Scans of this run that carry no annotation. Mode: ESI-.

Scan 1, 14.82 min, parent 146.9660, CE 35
144.996(17)
94.980(12)
76.970(30)
66.010(13)
61.988(999)
59.014(12)
57.975(11)

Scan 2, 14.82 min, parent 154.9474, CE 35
154.947(44)
94.980(13)
76.970(17)
59.014(999)

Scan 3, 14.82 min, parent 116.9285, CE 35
116.928(788)
99.925(999)
89.014(21)
75.008(28)
73.029(41)
59.013(65)

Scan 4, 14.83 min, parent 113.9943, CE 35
113.994(164)
112.123(31)
85.999(69)
72.009(100)
69.999(840)
68.995(999)
68.014(40)
53.939(33)

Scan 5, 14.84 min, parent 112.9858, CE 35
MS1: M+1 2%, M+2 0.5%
112.985(29)
68.995(999)

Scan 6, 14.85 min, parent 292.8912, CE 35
292.891(171)
274.880(999)
249.185(38)
236.105(515)
232.924(618)
221.154(828)
220.146(403)
214.914(412)
205.123(49)
193.159(128)
192.115(58)
177.092(45)
164.084(14)
136.089(56)
96.960(57)
71.014(32)
61.988(34)
59.014(25)

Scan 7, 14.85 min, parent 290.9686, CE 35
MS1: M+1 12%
232.924(45)
214.913(37)
185.990(12)
184.954(23)
152.964(11)
142.944(50)
128.835(12)
100.933(13)
90.070(15)
79.957(84)
61.988(999)
60.017(12)
59.014(76)

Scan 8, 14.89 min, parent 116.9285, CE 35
116.928(830)
99.925(999)
89.014(21)
75.008(35)
73.029(45)
59.014(62)

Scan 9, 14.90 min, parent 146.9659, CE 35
144.996(12)
94.980(10)
76.970(27)
61.988(999)
59.014(15)
57.975(12)

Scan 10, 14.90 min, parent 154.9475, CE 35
154.947(45)
94.980(14)
76.970(17)
59.014(999)

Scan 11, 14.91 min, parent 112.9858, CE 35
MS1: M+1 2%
112.985(28)
68.995(999)

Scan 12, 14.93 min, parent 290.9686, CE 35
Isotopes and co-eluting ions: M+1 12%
244.975(10)
232.924(47)
214.913(25)
184.954(27)
142.944(56)
122.045(11)
79.957(65)
61.988(999)
60.017(13)
59.013(82)

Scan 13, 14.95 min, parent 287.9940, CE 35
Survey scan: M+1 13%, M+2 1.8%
232.924(10)
229.982(11)
228.974(53)
227.973(12)
204.973(71)
203.973(25)
186.963(16)
144.952(36)
143.952(23)
61.988(37)
60.017(119)
59.014(999)

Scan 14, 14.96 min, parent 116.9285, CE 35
116.928(843)
99.925(999)
89.014(19)
75.008(31)
73.029(40)
59.014(72)

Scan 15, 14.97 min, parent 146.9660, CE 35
144.995(13)
94.980(14)
76.970(24)
66.009(17)
61.988(999)
59.014(11)
57.975(11)

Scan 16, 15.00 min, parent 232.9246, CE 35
183.566(360)
178.291(999)
91.417(309)
85.899(302)
65.488(286)
60.650(281)
58.191(285)

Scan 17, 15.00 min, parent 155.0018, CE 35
121.220(571)
104.442(525)
78.462(546)
74.421(564)
61.788(486)
60.691(504)
60.162(547)
59.164(607)
50.714(999)

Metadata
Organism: Homo sapiens
MS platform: Thermo Orbitrap Fusion Lumos Tribrid
Sample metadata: clinical group: leukemia; method: HILIC negative mode; material: pre-infusion CD19 CAR-T cells; sample source: CAR-T cells; outcome: Short term responders
Study: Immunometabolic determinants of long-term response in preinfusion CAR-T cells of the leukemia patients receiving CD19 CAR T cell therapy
